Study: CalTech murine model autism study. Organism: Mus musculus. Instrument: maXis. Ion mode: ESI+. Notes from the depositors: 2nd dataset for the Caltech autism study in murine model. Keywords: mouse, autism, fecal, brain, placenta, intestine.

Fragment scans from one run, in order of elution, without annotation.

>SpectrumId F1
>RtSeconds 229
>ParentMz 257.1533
> 79.0159 14
> 103.0772 17
> 107.0865 27
> 129.0868 14
> 144.0629 23
> 147.1145 29
> 152.0688 18
> 161.0677 14
> 177.0889 22
> 181.0368 16
> 184.0907 23
> 196.9650 17
> 219.0602 16
> 224.9825 18
> 225.1320 67
> 226.1229 15
> 228.1335 18
> 233.1292 14
> 234.1379 83
> 237.1502 26
> 243.1392 48
> 246.1491 100

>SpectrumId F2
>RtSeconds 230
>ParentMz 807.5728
> 86.0958 12
> 123.1145 8
> 184.0752 6
> 200.0323 6
> 339.2756 5
> 401.9625 5
> 413.2774 6
> 415.2798 100
> 416.2857 23
> 433.2880 12
> 434.2982 11
> 435.3015 8
> 499.2120 5
> 605.5464 7
> 608.4212 6
> 608.9176 6
> 713.1260 5
> 740.2904 5
> 756.8047 6
> 805.5607 7
> 805.9275 6
> 807.5760 17

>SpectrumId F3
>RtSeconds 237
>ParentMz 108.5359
> 87.0012 57
> 95.0065 74
> 96.0062 100
> 97.0151 55
> 99.9511 51

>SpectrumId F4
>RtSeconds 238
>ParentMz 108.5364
> 76.9986 67
> 86.0068 56
> 95.0100 100
> 95.0301 79

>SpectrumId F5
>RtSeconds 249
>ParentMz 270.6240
> 74.9296 42
> 97.9912 62
> 118.9244 36
> 123.0746 40
> 135.0744 47
> 136.9331 100
> 154.9387 91
> 154.9559 47
> 154.9794 45
> 190.9580 66
> 192.9516 70
> 199.0648 34
> 199.1636 26
> 210.9637 81
> 218.1951 57
> 228.9815 91
> 246.9960 30
> 248.9298 26
> 248.9720 72
> 263.2376 36

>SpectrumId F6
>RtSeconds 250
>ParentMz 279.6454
> 104.1094 56
> 112.9926 38
> 124.9984 37
> 131.0006 23
> 136.9279 29
> 139.0336 21
> 149.0062 18
> 149.0264 44
> 151.0157 31
> 154.9451 24
> 167.1031 22
> 184.0705 100
> 196.9541 23
> 197.9868 29
> 198.7984 38
> 208.8188 30
> 226.9284 22
> 228.9791 35
> 234.1218 18
> 240.1070 32
> 242.0705 19
> 271.1491 27

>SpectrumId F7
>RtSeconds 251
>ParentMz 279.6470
> 104.1075 64
> 130.9997 48
> 139.0275 21
> 149.0203 68
> 154.9448 23
> 159.0054 25
> 172.9473 23
> 180.9580 58
> 182.0344 32
> 184.0699 100
> 193.9620 27
> 198.9713 40
> 202.0772 23
> 224.1051 53
> 226.0129 24
> 228.9780 25
> 236.9838 23
> 240.1085 50
> 245.0384 23
> 250.9403 37
> 252.9309 23
> 257.1069 25

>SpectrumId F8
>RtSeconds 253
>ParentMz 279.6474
> 125.0028 82
> 130.9986 44
> 136.1174 48
> 136.9309 100
> 137.1414 74
> 149.0104 40
> 149.0257 44
> 160.0291 47
> 167.0246 48
> 177.0175 34
> 180.9641 48
> 181.1180 44
> 184.0802 55
> 187.8681 77
> 194.1027 52
> 194.9823 35
> 201.0484 48
> 211.9410 45
> 228.9777 39
> 240.0949 52
> 240.9832 42
> 261.0857 66

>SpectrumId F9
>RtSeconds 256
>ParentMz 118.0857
> 116.0004 9
> 118.0845 100

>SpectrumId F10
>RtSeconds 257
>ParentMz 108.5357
> 86.5039 11
> 87.0042 14
> 88.5088 5
> 95.0066 12
> 96.4922 18
> 97.5153 31
> 97.6293 13
> 98.5130 100
> 105.4964 13
> 106.5143 19

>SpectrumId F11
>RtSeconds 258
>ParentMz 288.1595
> 82.0758 24
> 98.9755 23
> 104.0970 20
> 112.9911 21
> 118.9203 35
> 170.9633 32
> 184.0747 100
> 198.9655 23
> 203.1585 21
> 208.0547 23
> 216.9670 31
> 226.9036 21
> 240.0986 46
> 241.1027 23
> 256.0024 22
> 257.1780 31
> 261.0336 20
> 266.9813 22
> 274.1404 20
> 277.1526 68
> 286.1562 24
> 286.2426 23

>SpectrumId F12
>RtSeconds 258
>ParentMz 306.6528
> 75.0203 18
> 84.0461 26
> 149.0299 22
> 152.9534 24
> 154.9872 27
> 162.9470 24
> 166.0675 27
> 184.0728 100
> 185.0798 29
> 193.1223 17
> 208.0967 19
> 210.9720 29
> 240.0661 20
> 240.1015 81
> 245.1595 20
> 264.0015 24
> 266.9801 37
> 277.1505 41
> 285.0702 57
> 286.0786 21
> 298.1638 21
> 303.1035 26

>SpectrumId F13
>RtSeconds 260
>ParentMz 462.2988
> 147.1169 8
> 151.1467 5
> 151.9838 5
> 155.0090 5
> 189.1732 6
> 191.1835 7
> 207.1734 6
> 240.0956 5
> 269.2243 6
> 286.1180 6
> 290.2777 15
> 308.2954 7
> 363.2103 5
> 367.2954 5
> 388.2713 6
> 395.3228 7
> 425.3463 7
> 426.3482 6
> 443.3577 7
> 444.3621 9
> 447.3461 5
> 462.3000 100

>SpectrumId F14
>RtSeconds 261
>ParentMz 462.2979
> 95.0826 6
> 98.9835 6
> 178.1651 6
> 184.0699 7
> 189.1613 7
> 192.8883 6
> 195.9694 6
> 201.1554 10
> 259.9876 7
> 290.2875 30
> 291.2847 10
> 309.0913 7
> 326.8831 8
> 367.2942 9
> 388.2650 7
> 407.3302 7
> 415.4586 8
> 425.3456 21
> 443.3425 7
> 445.7530 6
> 451.2350 6
> 462.2964 100

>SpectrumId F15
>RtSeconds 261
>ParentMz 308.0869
> 136.9732 24
> 147.9742 13
> 154.9846 33
> 165.0987 14
> 167.0297 19
> 168.0604 15
> 172.9960 23
> 184.0713 37
> 190.9621 12
> 235.9483 13
> 240.1021 32
> 241.0856 12
> 248.9657 19
> 266.9162 12
> 269.0678 14
> 274.0852 14
> 275.0568 12
> 285.0734 100
> 286.0692 47
> 286.1682 14
> 303.0812 42
> 308.0878 46

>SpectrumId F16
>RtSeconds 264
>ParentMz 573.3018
> 104.1106 6
> 106.0504 5
> 120.9634 4
> 155.0107 11
> 184.0716 36
> 239.2446 4
> 261.0381 4
> 313.2723 100
> 314.2769 36
> 322.2567 36
> 323.2603 5
> 387.2923 11
> 393.2464 4
> 425.2818 30
> 426.2855 7
> 537.2831 6
> 555.2938 16
> 556.3052 5
> 557.2965 4
> 570.2645 5
> 570.3544 29
> 571.3608 13

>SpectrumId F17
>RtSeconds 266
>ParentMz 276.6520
> 86.0976 33
> 104.1106 17
> 135.9239 25
> 154.9375 15
> 158.9787 12
> 167.0435 14
> 184.0729 100
> 188.9294 25
> 198.9670 14
> 201.9325 12
> 204.0507 14
> 224.1056 20
> 228.9781 60
> 234.9900 14
> 240.1045 19
> 244.1471 17
> 252.9599 15
> 256.0009 61
> 263.1602 20
> 265.1211 18
> 267.8666 22
> 268.1425 22

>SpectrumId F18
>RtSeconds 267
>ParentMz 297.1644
> 81.0690 15
> 85.1025 20
> 86.0956 19
> 104.1104 15
> 127.1148 17
> 146.9726 12
> 151.1421 13
> 181.1594 13
> 184.0699 65
> 196.9273 26
> 226.9349 16
> 237.9902 20
> 240.0930 21
> 240.2434 12
> 252.9591 22
> 256.0043 100
> 268.1440 17
> 274.0139 45
> 277.1535 23
> 286.1592 20
> 293.1443 20
> 294.1435 15

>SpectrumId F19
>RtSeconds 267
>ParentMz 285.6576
> 80.0508 20
> 85.1067 27
> 112.9857 22
> 154.9380 53
> 158.0178 19
> 162.9289 17
> 162.9489 25
> 167.0388 69
> 184.0711 100
> 190.9646 21
> 198.9733 18
> 199.0545 21
> 216.9723 26
> 228.9799 19
> 242.9846 25
> 255.0014 21
> 256.1156 25
> 258.0325 24
> 266.2511 19
> 272.9836 18
> 274.0095 21
> 277.1534 56

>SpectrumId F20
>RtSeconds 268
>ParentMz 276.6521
> 81.0713 33
> 95.0848 31
> 125.0773 52
> 148.9957 37
> 149.0938 27
> 151.0704 28
> 154.0180 36
> 159.0569 23
> 162.9474 73
> 167.0478 37
> 184.0736 100
> 196.9339 28
> 210.9724 38
> 221.1191 35
> 226.9487 26
> 231.0341 28
> 240.1067 38
> 244.0244 26
> 247.1197 40
> 255.9993 29
> 268.1541 33
> 274.0108 26

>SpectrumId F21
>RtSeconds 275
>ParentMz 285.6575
> 104.1040 64
> 110.9789 47
> 133.1085 45
> 154.9381 78
> 160.0844 36
> 172.9572 36
> 175.0410 55
> 184.0733 100
> 198.9573 45
> 223.9987 47
> 239.1761 47
> 244.0206 55
> 246.9676 42
> 248.9583 64
> 261.0356 58
> 265.1352 82
> 266.1866 36
> 268.3079 56
> 277.1201 56
> 277.1592 53
> 277.2948 55
> 284.1322 45

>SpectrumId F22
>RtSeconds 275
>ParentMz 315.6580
> 95.0848 43
> 140.9661 34
> 149.0608 98
> 154.9428 37
> 165.0286 35
> 166.9397 42
> 176.9548 42
> 184.0695 49
> 184.9504 34
> 196.9254 38
> 215.1438 42
> 236.2410 38
> 237.1173 46
> 238.0014 58
> 248.9809 48
> 270.2328 37
> 294.1324 63
> 297.2430 37
> 299.1954 55
> 305.1582 42
> 311.0176 40
> 313.6692 100

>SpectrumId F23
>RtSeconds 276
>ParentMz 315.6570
> 112.9917 61
> 123.1174 48
> 149.0648 98
> 150.9546 48
> 160.9997 57
> 162.9746 80
> 172.9499 54
> 180.9583 67
> 190.9668 81
> 212.2345 80
> 240.9836 50
> 256.0026 100
> 272.9991 94
> 279.2314 70
> 284.1453 69
> 285.8080 81
> 296.1639 65
> 299.2001 56
> 305.1525 94
> 306.2045 70
> 306.8250 89
> 313.6665 54

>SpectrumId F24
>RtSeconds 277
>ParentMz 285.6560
> 131.0023 32
> 154.9366 25
> 162.9533 25
> 163.0701 31
> 170.9575 31
> 173.1323 24
> 175.9079 22
> 176.1127 26
> 190.9619 33
> 192.9577 25
> 200.0956 24
> 215.9571 24
> 228.9809 45
> 243.0084 33
> 246.9971 27
> 248.0926 31
> 259.1044 28
> 261.1492 29
> 266.1301 25
> 268.2993 100
> 270.7491 28
> 276.8423 27

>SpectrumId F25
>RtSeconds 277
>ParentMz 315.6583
> 86.0969 58
> 95.0831 67
> 136.9384 64
> 149.0608 89
> 180.9860 87
> 184.0701 76
> 198.9689 60
> 225.9241 60
> 228.9860 64
> 232.9552 80
> 237.9896 78
> 252.9553 100
> 255.9995 60
> 257.0193 67
> 273.1394 62
> 276.0083 71
> 276.8888 71
> 282.0297 73
> 285.1408 87
> 289.1397 82
> 294.1444 78
> 299.1973 71

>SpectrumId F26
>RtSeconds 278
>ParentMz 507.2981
> 104.1065 10
> 140.0668 7
> 179.0506 7
> 184.0741 41
> 185.0749 8
> 210.9673 8
> 339.2940 11
> 363.2883 19
> 364.2970 9
> 457.2042 8
> 475.1661 7
> 475.2158 18
> 476.2153 18
> 476.7677 7
> 477.2751 17
> 485.7811 23
> 486.2784 10
> 489.3280 7
> 496.3498 20
> 504.3003 17
> 505.3115 10
> 507.3021 100

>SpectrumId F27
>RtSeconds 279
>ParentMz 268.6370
> 104.1055 93
> 109.1007 37
> 123.1057 42
> 131.0020 38
> 131.0754 46
> 162.9395 45
> 165.0339 54
> 167.0402 43
> 176.2091 45
> 184.0829 100
> 191.9289 55
> 195.0310 39
> 195.9415 49
> 198.9659 55
> 213.9554 100
> 222.0244 46
> 239.8455 42
> 240.0551 38
> 241.0974 38
> 244.9454 36
> 256.1191 39
> 257.1192 47

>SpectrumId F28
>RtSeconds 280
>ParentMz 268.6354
> 97.1000 45
> 104.1092 79
> 129.0937 56
> 131.0002 47
> 158.1005 34
> 161.0778 35
> 162.9483 42
> 168.9780 29
> 169.0466 42
> 170.9101 42
> 172.9626 53
> 184.0701 100
> 195.9461 42
> 212.9726 29
> 213.1264 48
> 223.1469 29
> 226.9357 63
> 229.1388 40
> 243.9817 31
> 250.0106 37
> 257.1516 55
> 265.2544 66

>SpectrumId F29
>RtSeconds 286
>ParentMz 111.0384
> 77.9965 15
> 87.0038 100
> 90.0166 6
> 96.0102 95
> 97.0286 42
> 99.0111 16

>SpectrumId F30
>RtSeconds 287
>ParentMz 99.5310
> 87.0009 17
> 87.0170 17
> 90.9470 14
> 95.0074 42
> 96.0098 100

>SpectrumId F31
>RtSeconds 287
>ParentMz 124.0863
> 114.9651 6
> 124.0863 100

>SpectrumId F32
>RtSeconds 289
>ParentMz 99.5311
> 87.0041 97
> 88.0196 31
> 95.0147 30
> 96.0059 100

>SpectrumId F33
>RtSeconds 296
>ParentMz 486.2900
> 98.9846 8
> 104.1085 9
> 155.0072 8
> 185.0837 6
> 234.9244 7
> 240.9838 6
> 313.1785 6
> 313.2733 100
> 314.2736 19
> 315.3579 8
> 356.9051 10
> 369.9336 7
> 406.0979 8
> 412.1159 6
> 443.2580 20
> 446.0060 6
> 449.2601 10
> 450.0568 6
> 463.7718 6
> 469.2812 7
> 484.3349 6
> 486.2936 37

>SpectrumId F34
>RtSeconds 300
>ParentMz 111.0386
> 80.0061 9
> 87.0050 100
> 88.9527 9
> 90.9466 14
> 96.0105 38
> 97.0083 30
> 99.0232 12
> 105.0152 9
> 106.0122 8
> 109.0213 9

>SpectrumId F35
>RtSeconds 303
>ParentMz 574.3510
> 130.0454 7
> 162.0197 10
> 184.0728 39
> 203.9780 6
> 281.2249 9
> 313.2701 6
> 324.2712 71
> 325.2598 10
> 339.0174 6
> 349.0732 6
> 381.3212 7
> 427.2342 7
> 427.2991 100
> 428.3051 12
> 439.1492 9
> 448.7064 8
> 449.5304 8
> 497.2058 6
> 499.3124 6
> 534.2157 7
> 572.3835 10
> 574.3513 97

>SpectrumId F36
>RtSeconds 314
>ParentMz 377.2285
> 101.0582 5
> 154.0794 4
> 160.9253 5
> 175.1467 3
> 184.0694 6
> 195.9981 5
> 222.9680 4
> 224.9343 4
> 236.1383 4
> 276.9269 4
> 284.9475 3
> 301.1379 24
> 331.9956 4
> 334.1676 4
> 335.0054 4
> 337.2103 4
> 337.9761 7
> 341.2411 4
> 375.0963 3
> 375.1451 3
> 375.2415 3
> 377.2282 100

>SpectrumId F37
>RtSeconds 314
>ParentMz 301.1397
> 112.9927 3
> 125.0943 5
> 136.9338 4
> 157.0958 3
> 169.9868 3
> 176.9639 3
> 183.0299 4
> 184.0711 6
> 210.0831 3
> 224.1131 4
> 227.1871 3
> 240.1007 8
> 241.1046 3
> 256.0168 3
> 259.2933 3
> 265.2513 5
> 270.1542 3
> 276.9327 6
> 291.1774 4
> 292.1264 3
> 299.2301 3
> 301.1409 100

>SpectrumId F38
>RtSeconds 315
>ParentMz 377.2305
> 88.0187 2
> 101.0719 3
> 136.9440 2
> 166.9615 2
> 180.9858 2
> 222.9861 4
> 228.0990 2
> 230.9950 3
> 244.9556 2
> 265.1343 2
> 301.0965 2
> 301.1411 13
> 302.1397 2
> 315.0249 2
> 319.1560 2
> 323.2219 4
> 325.6952 3
> 355.1247 3
> 361.8941 2
> 364.0135 2
> 375.2560 4
> 377.2289 100

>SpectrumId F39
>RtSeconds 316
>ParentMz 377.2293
> 81.0701 4
> 158.8987 5
> 172.0707 4
> 195.0123 7
> 198.9425 4
> 198.9855 5
> 206.0872 5
> 232.8951 3
> 243.0387 7
> 267.8726 3
> 279.9610 3
> 295.2432 4
> 298.9214 3
> 301.1403 13
> 303.0993 4
> 316.0062 4
> 316.1879 3
> 351.0046 4
> 352.6548 4
> 361.2844 4
> 375.2530 3
> 377.2285 100

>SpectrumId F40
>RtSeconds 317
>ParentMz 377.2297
> 175.9998 8
> 184.0697 6
> 222.9747 8
> 233.0670 7
> 254.0948 7
> 256.8895 9
> 291.0090 10
> 292.9499 8
> 301.0725 7
> 301.1392 32
> 310.2926 7
> 313.2030 8
> 324.9565 6
> 336.2256 6
> 340.6613 6
> 344.0340 7
> 345.1198 6
> 349.2000 6
> 353.1420 8
> 357.2860 6
> 366.1942 8
> 377.2264 100

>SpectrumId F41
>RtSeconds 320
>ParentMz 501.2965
> 120.9653 6
> 172.9490 6
> 176.9924 5
> 195.0013 17
> 204.0973 4
> 210.9689 7
> 228.9792 8
> 238.1671 4
> 244.9570 5
> 252.9138 4
> 253.1118 4
> 270.9268 9
> 308.9392 8
> 341.2974 8
> 443.2487 5
> 461.2639 100
> 462.2697 5
> 470.7729 6
> 471.2802 7
> 477.2250 9
> 495.2448 7
> 501.2961 21

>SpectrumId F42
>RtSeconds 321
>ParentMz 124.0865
> 99.9472 8
> 100.0323 16
> 113.9647 24
> 121.0210 11
> 124.0881 100

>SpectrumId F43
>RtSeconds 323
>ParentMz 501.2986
> 140.0673 8
> 145.9977 8
> 195.0025 8
> 228.9761 13
> 246.9838 14
> 290.9284 7
> 308.9388 10
> 327.2813 9
> 341.3031 38
> 342.3016 14
> 421.2159 13
> 424.4534 7
> 443.2581 19
> 461.2652 100
> 462.2658 19
> 466.2638 8
> 470.7746 13
> 477.2391 19
> 479.7866 17
> 492.3943 9
> 495.2342 11
> 501.2981 19

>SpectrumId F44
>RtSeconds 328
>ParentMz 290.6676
> 85.1057 53
> 95.0883 43
> 118.9213 39
> 130.9992 92
> 136.9328 43
> 154.9406 69
> 171.0026 41
> 176.9347 35
> 184.0526 49
> 184.0751 86
> 186.9283 37
> 190.9701 100
> 210.9681 45
> 216.9816 47
> 217.9864 53
> 226.9286 39
> 227.9207 43
> 237.9930 53
> 249.1469 43
> 264.1410 41
> 281.8672 59
> 282.1600 82

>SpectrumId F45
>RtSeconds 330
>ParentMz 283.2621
> 88.0366 60
> 112.9903 46
> 118.9239 52
> 136.9306 100
> 139.0309 35
> 154.9447 65
> 172.9490 88
> 181.1512 41
> 184.0736 78
> 190.1429 37
> 190.9609 54
> 199.1033 43
> 209.1891 58
> 210.9700 45
> 228.9786 79
> 240.0972 44
> 247.2477 42
> 265.2456 54
> 266.1029 40
> 271.1364 40
> 278.0988 38
> 279.1623 59

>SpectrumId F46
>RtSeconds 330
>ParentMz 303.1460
> 118.9199 45
> 136.9305 100
> 154.9423 44
> 167.0434 26
> 172.9522 26
> 181.0995 24
> 184.0727 43
> 190.9613 38
> 198.9529 24
> 211.2059 41
> 213.1466 32
> 254.9928 31
> 281.2323 29
> 288.1697 24
> 291.1683 64
> 291.3612 27
> 291.8776 25
> 292.1448 26
> 292.1856 49
> 299.6722 94
> 300.1764 44
> 301.1413 51

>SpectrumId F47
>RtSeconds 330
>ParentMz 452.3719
> 85.0282 29
> 95.0885 8
> 128.0258 6
> 144.0757 7
> 184.0716 11
> 210.9032 8
> 259.1841 8
> 271.9565 9
> 301.9892 7
> 313.0344 9
> 314.1726 7
> 352.8604 7
> 367.3274 13
> 367.7170 7
> 375.2474 13
> 382.1653 6
> 391.7704 10
> 431.2928 6
> 433.7094 8
> 441.7093 9
> 442.3062 7
> 452.3739 100

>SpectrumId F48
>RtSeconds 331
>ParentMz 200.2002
> 83.0833 11
> 97.0985 6
> 123.0473 12
> 139.9986 9
> 176.9292 8
> 177.9639 19
> 200.2023 100

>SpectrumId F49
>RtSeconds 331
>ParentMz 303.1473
> 88.0410 80
> 104.1095 22
> 136.9313 62
> 147.1165 25
> 154.9412 55
> 172.9527 43
> 178.0526 24
> 184.0742 56
> 190.9613 33
> 192.9547 24
> 198.9732 39
> 216.9715 29
> 228.9728 31
> 245.0728 28
> 251.0755 26
> 259.3185 32
> 270.1518 86
> 279.1511 38
> 281.9781 26
> 288.1510 28
> 291.1719 71
> 301.1414 100

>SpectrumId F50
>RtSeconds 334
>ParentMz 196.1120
> 106.9804 19
> 107.0843 11
> 113.9374 12
> 131.0010 49
> 139.0099 10
> 149.0132 41
> 154.9380 11
> 154.9667 11
> 167.0185 41
> 168.0245 9
> 171.9932 10
> 172.9753 8
> 187.1043 14
> 190.9622 13
> 194.1154 11
> 196.1115 100

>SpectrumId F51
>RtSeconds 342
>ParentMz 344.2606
> 136.9328 8
> 137.1342 17
> 151.0065 15
> 163.0750 18
> 240.2729 10
> 243.1943 14
> 256.2620 8
> 256.9047 20
> 265.9938 9
> 296.0642 14
> 299.2682 20
> 302.0763 10
> 302.9678 16
> 314.0739 9
> 327.2261 18
> 327.2844 15
> 329.6811 17
> 333.1941 12
> 342.2715 16
> 342.2994 10
> 342.3272 14
> 344.2622 100

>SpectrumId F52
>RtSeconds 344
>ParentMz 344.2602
> 101.0251 13
> 105.0355 10
> 119.0813 12
> 128.0191 9
> 136.9305 14
> 209.0827 10
> 212.1125 13
> 222.9853 9
> 240.2675 34
> 242.2489 15
> 286.2736 11
> 295.1954 12
> 298.2615 15
> 303.6760 14
> 307.0138 17
> 326.9856 11
> 328.1910 14
> 337.1465 9
> 342.2514 9
> 342.3202 12
> 342.6513 10
> 344.2603 100

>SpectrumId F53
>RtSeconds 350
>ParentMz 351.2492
> 81.0176 26
> 136.9750 27
> 141.0077 30
> 145.0564 33
> 151.0958 35
> 167.0208 31
> 184.0668 33
> 194.0370 36
> 207.9784 41
> 208.1126 42
> 239.0558 30
> 244.8897 33
> 264.2742 27
> 265.2651 33
> 270.0403 28
> 287.1073 42
> 293.1820 35
> 303.1736 43
> 326.9069 43
> 331.4070 37
> 335.2522 28
> 349.1780 100

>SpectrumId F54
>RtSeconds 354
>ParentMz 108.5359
> 86.0082 94
> 95.0120 33
> 96.0142 100
> 98.0120 37

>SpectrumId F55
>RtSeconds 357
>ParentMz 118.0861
> 107.0160 7
> 118.0831 100

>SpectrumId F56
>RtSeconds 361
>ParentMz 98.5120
> 87.0048 100
> 88.0361 28
> 90.9456 16
> 96.0083 86
> 97.0084 16

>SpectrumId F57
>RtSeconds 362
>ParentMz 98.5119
> 82.9964 20
> 86.0064 40
> 87.0003 8
> 89.0070 18
> 95.0110 28
> 96.0096 100

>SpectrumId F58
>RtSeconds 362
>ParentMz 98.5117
> 87.0034 100
> 96.0100 30
> 97.0117 7

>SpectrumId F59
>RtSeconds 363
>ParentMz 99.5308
> 78.0003 22
> 78.9965 19
> 87.0046 96
> 88.0045 35
> 88.0230 14
> 96.0103 46
> 97.0104 100
> 97.0282 49

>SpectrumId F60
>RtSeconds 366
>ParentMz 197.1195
> 81.0676 14
> 93.0677 10
> 95.0851 13
> 121.0765 11
> 124.1268 13
> 126.0554 12
> 130.9998 70
> 136.0466 13
> 136.1156 11
> 149.0106 53
> 149.1184 14
> 151.1497 13
> 153.1266 12
> 154.1012 14
> 161.1306 16
> 167.0208 100
> 170.9532 27
> 173.0013 12
> 173.9835 10
> 190.9865 13
> 193.0989 21
> 197.1189 81

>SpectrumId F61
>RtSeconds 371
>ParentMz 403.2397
> 129.0200 13
> 132.0897 9
> 145.0932 8
> 153.0741 7
> 154.9434 7
> 169.1068 8
> 171.1309 8
> 173.0688 7
> 187.0997 10
> 192.9584 8
> 228.1366 12
> 251.1314 7
> 311.2481 8
> 317.1656 8
> 332.8893 7
> 342.0680 9
> 359.0986 7
> 364.6531 7
> 373.1855 9
> 388.2353 7
> 401.2657 100
> 403.2397 50

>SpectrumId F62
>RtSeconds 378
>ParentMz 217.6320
> 81.0676 9
> 95.0899 9
> 116.9863 4
> 119.0015 5
> 121.1000 5
> 123.1148 6
> 131.0000 25
> 135.1162 9
> 140.9947 4
> 147.1147 4
> 149.0134 39
> 151.1469 4
> 153.0907 8
> 161.1324 5
> 167.0203 12
> 177.0062 5
> 193.1580 3
> 194.9831 3
> 197.1192 37
> 206.0911 5
> 206.1242 100
> 212.0194 4

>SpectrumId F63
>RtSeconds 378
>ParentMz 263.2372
> 95.0880 11
> 107.0832 11
> 109.1007 19
> 110.1065 11
> 118.9195 13
> 123.1107 11
> 133.0945 11
> 149.1295 22
> 159.0050 7
> 160.0125 5
> 189.1661 11
> 193.1529 15
> 204.1487 13
> 204.9870 7
> 206.0924 20
> 215.9517 10
> 244.9652 16
> 245.2005 23
> 263.2396 100
